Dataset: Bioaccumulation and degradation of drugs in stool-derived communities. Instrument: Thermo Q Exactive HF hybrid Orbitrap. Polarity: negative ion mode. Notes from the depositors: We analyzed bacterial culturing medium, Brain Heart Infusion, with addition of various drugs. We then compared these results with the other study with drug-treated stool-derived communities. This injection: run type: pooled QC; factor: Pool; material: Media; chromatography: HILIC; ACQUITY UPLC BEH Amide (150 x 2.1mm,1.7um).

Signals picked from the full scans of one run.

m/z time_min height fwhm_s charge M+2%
225.124 0.54 8.2e5 5 - -
285.146 0.54 7.6e5 5 1 -
197.045 0.54 6.4e5 7 - -
255.172 0.54 5.3e5 5 - -
110.024 0.54 5.3e5 2 - -
152.035 0.54 4.8e5 2 - -
224.093 0.54 4.8e5 6 - -
214.072 0.54 4.6e5 7 - -
93.034 0.54 4.4e5 5 - -
177.040 0.54 4.1e5 5 - -
241.010 0.54 3.9e5 19 - -
230.082 0.54 3.8e5 7 - -
391.034 0.54 3.5e5 2 - -
124.040 0.54 3.5e5 5 - -
273.098 0.54 2.9e5 4 - -
512.148 0.54 2.9e5 2 - -
253.119 0.54 2.6e5 3 - -
182.046 0.54 2.4e5 2 - -
269.114 0.54 2.3e5 6 - -
297.145 0.54 2.3e5 4 - -
232.101 0.54 2.3e5 3 - -
114.092 0.54 2.3e5 3 - -
254.103 0.54 2.0e5 6 - -
275.150 0.54 1.9e5 10 - -
396.214 0.54 1.9e5 3 - -
227.054 0.54 1.8e5 2 - -
291.145 0.54 1.7e5 8 - -
302.140 0.54 1.6e5 5 - -
321.018 0.54 1.6e5 13 - -
464.163 0.54 1.6e5 2 - -
181.061 0.54 1.6e5 7 - -
267.135 0.54 1.5e5 10 - -
195.810 0.54 1.5e5 3 - -
123.056 0.54 1.5e5 2 - -
339.009 0.54 1.5e5 10 - -
271.999 0.54 1.4e5 3 - -
230.140 0.54 1.3e5 3 - -
271.130 0.55 7.2e5 7 1 39
283.130 0.55 4.9e5 3 - -
85.029 0.55 4.2e5 5 - -
230.996 0.55 3.4e5 4 - -
329.234 0.55 3.1e5 3 - -
340.224 0.55 2.7e5 3 - -
289.156 0.55 2.2e5 7 - -
256.131 0.55 2.1e5 3 - -
203.129 0.55 1.9e5 3 - -
190.894 0.55 1.9e5 3 - -
164.986 0.55 1.8e5 6 - -
261.134 0.55 1.6e5 4 - -
242.103 0.55 1.5e5 4 - -
223.109 0.55 1.5e5 5 - -
322.177 0.55 1.5e5 4 - -
466.160 0.55 1.4e5 2 - -
126.019 0.56 6.0e5 2 - -
188.897 0.56 2.7e5 3 - -
355.128 0.56 2.3e5 4 - -
358.166 0.56 2.1e5 6 - -
111.044 0.56 1.8e5 6 - -
299.198 0.56 1.8e5 2 - -
245.093 0.56 1.7e5 3 - -
173.081 0.56 1.5e6 3 1 -
330.135 0.56 4.6e5 2 1 -
220.947 0.56 1.6e5 3 - -
182.028 0.56 1.4e5 4 - -
109.040 0.56 1.4e5 5 - -
95.024 0.57 9.0e5 4 - -
187.061 0.57 8.7e5 5 - -
285.182 0.57 6.4e5 5 - -
242.013 0.57 5.3e5 4 - -
250.109 0.57 3.8e5 4 - -
255.932 0.57 3.2e5 4 - -
165.019 0.57 3.2e5 6 - -
309.146 0.57 3.0e5 3 - -
241.156 0.57 2.2e5 8 - -
204.899 0.57 1.9e5 4 - -
231.014 0.57 1.7e5 2 - -
233.103 0.57 1.5e5 8 - -
196.098 0.57 1.4e5 6 - -
249.007 0.57 1.4e5 3 - -
240.876 0.57 1.3e5 2 - -
153.030 0.58 6.6e5 2 - -
167.034 0.58 5.6e5 5 - -
275.140 0.58 5.2e5 4 - -
205.073 0.58 4.1e5 5 - -
138.019 0.58 3.0e5 8 - -
309.125 0.58 2.3e5 4 - -
321.147 0.58 2.0e5 8 - -
421.187 0.58 1.8e5 2 - -
535.256 0.58 1.7e5 3 - -
259.155 0.58 1.6e5 5 - -
278.103 0.58 1.5e5 9 - -
369.036 0.58 1.5e5 8 - -
208.061 0.58 1.3e5 5 - -
216.980 0.58 5.9e5 4 - -
185.042 0.58 2.7e5 4 - -
127.076 0.58 2.1e5 3 - -
260.970 0.60 1.2e6 3 - -
271.167 0.60 7.7e5 7 1 -
182.009 0.60 4.7e5 5 - -
279.108 0.60 3.4e5 2 - -
273.088 0.60 3.2e5 5 - -
199.072 0.60 3.0e5 2 - -
174.059 0.60 3.0e5 7 - -
317.172 0.60 2.7e5 5 - -
147.044 0.60 2.3e5 4 - -
301.974 0.60 2.2e5 2 - -
358.150 0.60 2.0e5 3 - -
247.119 0.60 2.0e5 3 - -
250.941 0.60 2.0e5 3 - -
264.018 0.60 1.8e5 11 - -
143.051 0.60 1.7e5 3 - -
216.124 0.60 1.7e5 10 - -
71.049 0.60 1.5e5 4 - -
301.091 0.60 1.4e5 2 - -
199.978 0.60 1.3e5 5 - -
257.984 0.60 1.3e5 5 - -
382.199 0.60 1.4e6 6 1 -
255.129 0.60 7.6e5 4 - -
229.033 0.60 7.3e5 2 - -
257.114 0.60 6.5e5 5 - -
220.098 0.60 6.4e5 4 - -
323.098 0.60 5.1e5 2 - -
203.092 0.60 4.1e5 11 - -
112.962 0.60 3.3e5 8 - -
451.293 0.60 3.0e5 5 - -
207.051 0.60 2.9e5 4 - -
274.093 0.60 2.6e5 4 - -
128.071 0.60 2.4e5 5 - -
244.028 0.60 2.1e5 4 - -
377.018 0.60 2.1e5 2 - -
333.028 0.60 2.0e5 3 - -
224.056 0.60 2.0e5 4 - -
249.153 0.60 1.8e5 5 - -
202.072 0.60 1.8e5 10 - -
329.172 0.60 1.6e5 6 - -
209.082 0.60 1.3e5 8 - -
305.114 0.61 1.3e6 6 1 -
186.023 0.61 1.0e6 5 - -
142.032 0.61 9.2e5 4 - -
63.961 0.61 3.4e5 3 - -
295.086 0.61 3.1e5 3 - -
108.045 0.61 2.6e5 5 - -
421.162 0.61 2.0e5 2 - -
258.154 0.61 2.0e5 5 - -
123.019 0.61 2.0e5 5 - -
241.029 0.61 1.9e5 8 - -
175.097 0.61 1.8e5 5 - -
278.140 0.61 1.6e5 5 - -
245.103 0.62 1.2e6 4 1 -
185.081 0.62 7.3e5 8 1 -
202.965 0.62 5.5e5 2 - -
203.056 0.62 4.3e5 3 - -
171.027 0.62 3.6e5 2 - -
99.044 0.62 3.2e5 4 - -
198.077 0.62 3.1e5 8 - -
185.962 0.62 2.4e5 2 - -
127.000 0.62 2.2e5 5 - -
262.109 0.62 2.1e5 8 - -
339.156 0.62 2.1e5 6 - -
245.096 0.62 1.8e5 4 - -
184.043 0.62 1.5e5 5 - -
131.090 0.62 1.4e5 7 - -
228.033 0.63 4.2e5 7 - -
303.156 0.63 3.7e5 5 - -
212.038 0.63 2.3e5 5 - -
307.153 0.63 1.5e5 2 - -
227.104 0.63 1.4e5 9 - -
257.151 0.63 1.0e6 5 - -
180.981 0.63 3.6e5 9 - -
206.997 0.63 2.8e5 5 - -
318.028 0.63 2.3e5 3 - -
240.086 0.63 2.2e5 5 - -
286.091 0.63 2.0e5 5 - -
283.166 0.63 1.9e5 5 - -
286.141 0.63 1.5e5 6 - -
371.144 0.63 1.4e5 8 - -
139.051 0.64 9.0e5 4 - -
125.024 0.64 4.3e5 5 - -
231.124 0.64 2.0e5 4 - -
293.097 0.64 1.9e5 6 - -
445.194 0.64 1.8e5 3 - -
238.828 0.64 1.4e5 3 - -
189.858 0.65 1.4e6 8 - -
144.045 0.65 7.3e5 5 - -
257.076 0.65 2.1e5 3 - -
141.867 0.65 2.1e5 8 - -
143.864 0.65 1.4e5 7 - -
334.162 0.65 4.1e5 4 - -
263.850 0.65 3.8e5 4 - -
178.965 0.65 2.6e5 3 - -
191.855 0.65 2.2e5 7 - -
349.137 0.65 2.0e5 4 - -
320.146 0.66 1.3e6 4 - -
235.093 0.66 3.7e5 2 - -
308.099 0.66 3.0e5 3 - -
352.009 0.66 2.6e5 3 - -
257.819 0.66 2.5e5 8 - -
139.039 0.66 1.7e5 6 - -
145.050 0.67 1.2e6 3 - -
306.131 0.67 4.0e5 6 - -
